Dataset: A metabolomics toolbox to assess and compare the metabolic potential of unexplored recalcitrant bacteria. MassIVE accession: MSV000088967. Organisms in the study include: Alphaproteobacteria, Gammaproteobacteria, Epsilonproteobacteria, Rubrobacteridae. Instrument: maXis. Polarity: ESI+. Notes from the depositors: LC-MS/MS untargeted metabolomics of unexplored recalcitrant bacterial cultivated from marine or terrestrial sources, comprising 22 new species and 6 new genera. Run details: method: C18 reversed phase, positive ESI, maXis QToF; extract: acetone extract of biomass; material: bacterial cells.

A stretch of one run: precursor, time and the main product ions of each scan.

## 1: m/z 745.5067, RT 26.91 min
745.5068 999
166.9753 53
283.2631 26
309.2791 23

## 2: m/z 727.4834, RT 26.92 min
727.4808 999
137.0677 23

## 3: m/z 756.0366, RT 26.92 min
309.2784 999
310.2817 183
756.0361 152
753.9919 95
753.4918 66
271.1505 56

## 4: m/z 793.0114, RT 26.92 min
758.5136 999
759.0153 956
759.5175 456
760.0206 174
86.0964 152
727.4826 91
728.4865 43

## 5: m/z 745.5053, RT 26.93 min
745.5059 999
166.9744 34
283.2626 28
309.2778 21

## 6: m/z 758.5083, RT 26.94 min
758.5137 999
309.2791 51
310.2827 11
756.0364 6
756.5410 6

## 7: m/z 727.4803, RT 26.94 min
727.4821 999
137.0691 27

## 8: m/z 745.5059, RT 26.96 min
745.5060 999
166.9745 32
309.2798 26
283.2629 22

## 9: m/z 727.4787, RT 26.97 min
727.4815 999
137.0684 17
657.5419 14

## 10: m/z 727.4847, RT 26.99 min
727.4823 999
137.0688 22
657.5418 15

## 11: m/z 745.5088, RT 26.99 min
745.5067 999
166.9750 51
283.2635 24

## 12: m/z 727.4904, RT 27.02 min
727.4824 999
137.0689 34

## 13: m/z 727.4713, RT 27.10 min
727.4805 999
137.0685 20

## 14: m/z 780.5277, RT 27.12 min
780.5278 999
309.2782 56
265.9626 37

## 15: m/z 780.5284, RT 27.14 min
780.5272 999
309.2801 34
265.9623 25
310.2821 12

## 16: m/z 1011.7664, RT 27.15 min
1011.7664 999

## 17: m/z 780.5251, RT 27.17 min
780.5266 999
309.2791 38
265.9613 21
129.9871 21
310.2829 12

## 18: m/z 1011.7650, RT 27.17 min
1011.7662 999

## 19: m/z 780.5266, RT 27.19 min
780.5270 999
309.2791 43
310.2816 17
265.9612 13
129.9877 13
778.5522 10

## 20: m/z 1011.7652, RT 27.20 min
1011.7648 999
129.9871 34

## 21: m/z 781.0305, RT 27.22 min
781.0305 999
309.2792 27
129.9877 13
265.9642 12
310.2817 11

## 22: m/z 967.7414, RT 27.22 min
967.7404 999

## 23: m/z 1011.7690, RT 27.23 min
1011.7675 999
265.9616 36

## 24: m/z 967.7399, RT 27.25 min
967.7405 999
265.9625 17

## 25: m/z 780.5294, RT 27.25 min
780.5272 999
309.2787 33
265.9631 17
129.9876 13
778.0493 12
304.9739 11
310.2818 10

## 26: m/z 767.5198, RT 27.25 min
767.5190 999
727.4791 141
728.4868 77
226.9520 77

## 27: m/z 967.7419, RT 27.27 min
967.7408 999

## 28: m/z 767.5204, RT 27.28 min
767.5201 999
727.4805 124
728.4853 61
226.9525 51

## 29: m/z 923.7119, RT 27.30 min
923.7136 999
718.4645 44

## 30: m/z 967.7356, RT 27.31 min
967.7415 999

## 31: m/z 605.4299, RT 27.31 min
605.4299 999
265.9626 273
226.9514 130
129.9876 115
90.9769 62

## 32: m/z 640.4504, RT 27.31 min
640.4510 999
605.4302 54

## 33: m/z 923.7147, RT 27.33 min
923.7134 999
718.4659 32

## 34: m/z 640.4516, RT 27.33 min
640.4504 999
605.4313 28

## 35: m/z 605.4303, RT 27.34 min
605.4299 999
265.9626 255
226.9506 111
90.9767 65
129.9874 65
85.9970 41

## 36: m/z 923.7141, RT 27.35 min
923.7147 999
718.4639 51
226.9520 48
166.9743 37
719.4667 25
158.9643 23
90.9765 21

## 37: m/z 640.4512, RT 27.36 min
640.4515 999
605.4315 93
605.9323 56
606.4343 15
606.9344 13

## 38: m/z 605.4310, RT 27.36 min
605.4310 999
265.9630 24
226.9518 17

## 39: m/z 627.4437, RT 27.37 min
627.4444 999
226.9518 276
90.9768 129
216.9228 81
158.9644 73
420.8848 68
218.9198 45
352.8971 38
362.9249 36
80.9479 34
354.8969 30
294.9389 29

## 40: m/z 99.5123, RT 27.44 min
87.0037 999
72.9369 613
77.9984 501
88.0043 467
97.0096 301
81.9370 265
96.0094 219
57.9344 194
98.0068 156
78.9990 143
82.9964 140
89.0019 136
59.9298 126
55.9338 126
79.9960 79
74.9376 48

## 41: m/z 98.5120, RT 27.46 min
87.0038 999
72.9368 448
77.9987 362
81.9372 210
96.0093 205
88.0041 190
97.0091 156
82.9962 149
55.9340 81
57.9344 62
68.9935 58
78.9986 53
86.0059 48
74.9373 45
90.9473 44
89.0016 40
59.9303 38

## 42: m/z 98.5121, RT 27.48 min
87.0038 999
77.9986 398
72.9370 338
96.0093 162
81.9372 161
82.9966 156
88.0041 132
97.0096 93
78.9989 61
55.9341 61
68.9931 56
86.0064 46
96.9998 45
57.9347 41
89.0023 36
90.9477 30

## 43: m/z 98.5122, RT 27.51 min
87.0040 999
77.9986 398
72.9369 293
96.0094 209
82.9962 159
81.9373 136
88.0044 86
97.0094 80
86.0062 53
55.9341 47
78.9986 43
68.9934 40
89.0023 38

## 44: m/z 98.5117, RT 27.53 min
87.0037 999
77.9985 420
72.9369 285
82.9961 203
96.0092 184
81.9372 120
88.0043 79
68.9931 58
86.0062 51
97.0098 45
78.9989 34
55.9343 33

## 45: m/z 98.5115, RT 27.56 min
87.0039 999
77.9987 417
72.9368 264
82.9964 185
96.0091 154
81.9374 112
88.0044 92
68.9933 57
97.0095 41
55.9344 37
86.0060 34

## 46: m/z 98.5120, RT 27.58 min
87.0038 999
77.9984 375
72.9369 362
96.0092 185
82.9964 176
81.9370 174
88.0042 92
55.9342 63
86.0061 55
97.0090 47
68.9932 37
96.9993 32

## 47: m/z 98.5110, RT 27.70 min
87.0038 999
72.9368 416
77.9986 335
81.9374 246
96.0094 200
82.9963 169
55.9342 98
97.0097 48
90.9478 41
88.0040 38
86.0064 38

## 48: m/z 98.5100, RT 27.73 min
87.0041 999
72.9369 439
77.9987 334
81.9374 226
96.0095 175
82.9967 128
55.9343 98
88.0047 72
68.9933 39
97.0096 35
97.0002 31

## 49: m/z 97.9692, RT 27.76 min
87.0039 999
77.9986 427
72.9369 357
96.0093 174
81.9371 171
82.9962 165
55.9342 94
88.0048 62
68.9936 57
86.0064 45

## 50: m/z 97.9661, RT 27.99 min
87.0038 999
77.9986 379
72.9370 291
96.0092 175
81.9371 136
82.9966 104
55.9342 72
88.0044 67
86.0057 56
